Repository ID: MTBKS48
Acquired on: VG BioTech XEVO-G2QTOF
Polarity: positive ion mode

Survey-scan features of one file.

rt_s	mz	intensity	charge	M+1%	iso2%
242	311.130	1.5e3	-	-	-
243	609.183	2.0e3	-	-	-
243	463.124	5.1e3	-	-	-
243	464.122	1.1e3	1	24	-
244	464.129	1.2e3	1	27	-
244	219.103	8.2e3	1	13	2
246	202.124	1.1e3	-	-	-
247	306.098	1.1e3	-	-	-
247	130.066	2.4e3	-	-	-
248	158.962	1.6e3	-	-	-
250	355.119	2.7e3	1	28	-
251	182.191	1.1e3	-	-	-
252	188.111	3.3e3	-	-	-
252	325.108	2.0e3	1	24	6
254	735.086	1.1e3	-	-	-
254	176.043	2.7e3	-	-	-
254	119.049	1.3e3	-	-	-
254	225.077	3.4e3	-	-	-
254	325.056	1.8e3	-	-	-
254	1075.169	1.4e3	-	-	-
254	324.079	1.1e3	-	-	-
254	207.066	1.5e5	1	13	2
254	681.167	1.4e3	1	43	-
254	175.039	1.8e4	-	-	-
254	379.044	1.8e3	-	-	-
255	340.080	7.4e3	-	-	-
255	339.109	1.0e3	-	-	-
255	323.077	6.5e3	-	-	-
255	341.086	3.4e3	-	-	-
255	147.044	3.8e3	1	13	-
255	517.134	2.2e3	1	32	-
255	383.113	2.2e3	-	-	-
255	391.067	9.8e2	-	-	-
255	209.045	9.6e2	-	-	-
255	513.104	2.4e3	-	-	-
255	331.117	1.7e3	1	19	-
256	647.126	1.2e4	1	33	13
256	1183.304	2.6e3	1	34	8
256	1181.299	1.0e4	-	-	-
256	239.092	3.6e3	-	-	-
256	179.070	1.3e3	-	-	-
256	679.149	1.0e3	-	-	-
256	573.270	1.0e3	-	-	-
256	231.066	9.5e2	-	-	-
256	1182.303	6.0e3	-	-	-
256	561.161	1.9e3	1	36	-
256	441.145	1.0e3	-	-	-
256	331.122	1.3e3	-	-	-
257	1183.326	1.3e3	-	-	-
258	1183.309	1.4e3	-	-	-
258	517.135	1.4e3	1	32	-
258	325.057	1.5e3	-	-	-
258	163.039	1.0e3	-	-	-
258	735.086	1.1e3	-	-	-
259	339.071	1.4e3	-	-	-
259	176.043	1.2e3	-	-	-
259	379.043	2.3e3	-	-	-
259	358.114	1.9e3	1	25	-
259	435.027	1.1e3	-	-	-
260	1181.321	1.3e3	-	-	-
262	165.102	2.5e3	-	-	-
263	114.037	3.0e3	-	-	-
263	178.036	3.0e3	-	-	-
267	207.140	1.3e3	-	-	-
267	191.144	1.3e3	-	-	-
267	182.082	1.6e3	-	-	-
268	203.111	2.5e3	-	-	-
268	237.112	1.3e3	-	-	-
270	647.133	1.1e3	-	-	-
272	647.123	1.1e3	-	-	-
274	225.075	9.8e2	-	-	-
274	123.044	1.5e3	-	-	-
274	241.072	2.5e3	1	17	-
274	137.060	1.3e3	-	-	-
275	155.071	1.0e3	-	-	-
275	197.080	9.9e2	-	-	-
275	367.038	9.8e2	-	-	-
276	237.111	1.1e3	-	-	-
276	237.112	1.1e3	-	-	-
276	158.963	1.4e3	1	10	-
277	191.144	1.0e3	-	-	-
279	592.173	9.7e2	-	-	-
280	592.180	1.1e3	-	-	-
280	576.179	5.3e3	1	23	-
280	466.098	1.7e3	-	-	-
280	207.065	6.2e3	-	-	-
280	557.164	1.1e3	-	-	-
280	575.176	1.5e4	-	-	-
280	465.096	6.2e3	-	-	-
280	557.157	9.6e2	-	-	-
281	192.065	1.6e3	-	-	-
285	225.076	1.3e3	-	-	-
286	182.081	1.1e3	1	8	-
287	186.957	9.9e2	-	-	-
288	575.183	9.5e2	-	-	-
290	575.173	9.7e2	1	42	-
290	158.962	1.7e3	-	-	-
292	575.177	1.6e3	1	37	-
295	207.066	4.8e3	1	11	-
295	793.330	1.6e3	-	-	-
295	369.118	5.3e3	1	21	5
295	351.107	1.6e3	-	-	-
295	202.126	6.4e3	1	13	6
297	369.112	1.4e3	-	-	-
300	191.144	1.4e3	-	-	-
304	736.322	9.7e2	-	-	-
305	736.307	1.6e3	-	-	-
305	192.052	1.0e3	-	-	-
306	619.277	2.3e3	-	-	-
308	337.108	1.2e3	-	-	-
308	807.351	9.9e2	1	49	-
308	355.117	1.4e3	-	-	-
309	325.108	2.7e3	1	23	6
314	160.075	1.9e3	-	-	-
314	336.108	1.6e3	-	-	-
317	575.175	3.0e3	-	-	-
317	207.066	1.3e3	-	-	-
322	575.176	2.1e3	-	-	-
325	161.096	1.3e3	1	9	-
326	543.209	1.1e3	1	33	-
326	543.204	1.1e3	1	36	-
326	525.196	1.7e3	1	50	-
327	191.144	3.6e3	-	-	-
329	327.207	2.2e3	-	-	-
338	186.957	9.6e2	-	-	-
339	647.274	1.2e3	-	-	-
372	186.957	9.8e2	-	-	-
376	202.122	1.2e3	-	-	-
379	269.202	1.5e3	-	-	-
423	234.098	1.5e3	-	-	-
433	225.197	2.4e3	-	-	-
435	158.961	1.1e3	-	-	-
437	242.283	1.1e3	-	-	-
445	158.962	1.0e3	-	-	-
456	149.023	1.1e3	-	-	-
457	158.962	9.6e2	-	-	-
461	233.189	1.4e3	1	18	-
462	233.191	1.8e3	1	18	-
466	209.060	3.1e3	-	-	-
482	111.020	1.7e3	-	-	-
522	181.123	1.0e3	-	-	-
569	326.379	1.2e3	1	22	-
569	520.339	9.9e2	-	-	-
598	454.293	2.0e3	-	-	-
599	613.411	1.7e3	-	-	-
601	496.341	3.0e3	-	-	-
601	277.181	2.0e3	-	-	-
603	112.020	1.1e3	-	-	-
616	149.024	4.7e3	-	-	-
632	228.232	2.4e3	-	-	-
632	139.988	1.2e3	-	-	-
637	111.020	3.4e3	-	-	-
638	112.018	1.7e3	-	-	-
643	353.268	2.4e3	-	-	-
644	261.222	2.1e3	-	-	-
651	606.246	1.1e3	-	-	-
652	655.275	4.8e3	1	47	12
652	607.254	4.3e3	1	44	-
654	355.273	2.8e3	1	21	-
654	263.237	1.4e3	-	-	-
654	280.264	1.4e3	-	-	-
654	525.404	1.2e3	-	-	-
656	408.367	2.1e3	1	20	-
656	283.265	1.0e3	-	-	-
656	422.383	1.0e3	-	-	-
656	617.421	1.1e3	-	-	-
656	319.281	1.0e3	-	-	-
656	407.335	1.0e3	-	-	-
656	482.407	1.0e3	-	-	-
656	452.393	1.7e3	1	19	-
656	363.311	1.8e3	-	-	-
656	503.335	9.4e2	-	-	-
657	297.083	1.2e3	-	-	-
657	223.064	1.1e3	-	-	-
657	371.101	1.2e3	-	-	-
657	501.087	1.0e3	-	-	-
658	482.405	1.1e3	1	25	-
658	263.236	1.3e3	-	-	-
658	279.231	3.8e3	-	-	-
659	435.289	1.3e3	-	-	-
659	618.431	1.2e3	-	-	-
659	465.373	1.1e3	-	-	-
659	526.429	1.5e3	-	-	-
659	465.378	1.1e3	-	-	-
659	599.409	1.4e4	-	-	-
659	600.414	1.1e4	1	39	8
659	181.122	2.6e3	-	-	-
659	662.414	2.3e3	1	55	12
659	655.371	1.0e3	-	-	-
659	616.410	5.6e3	-	-	-
659	615.403	4.1e3	-	-	-
659	601.418	3.8e3	-	-	-
659	482.404	1.5e3	1	32	-
659	645.420	1.4e3	-	-	-
659	163.112	1.1e3	1	16	-
659	598.400	1.2e3	-	-	-
659	233.154	1.0e3	-	-	-
659	503.344	9.5e2	-	-	-
659	617.418	7.1e3	1	38	-
659	581.397	2.0e3	1	52	-
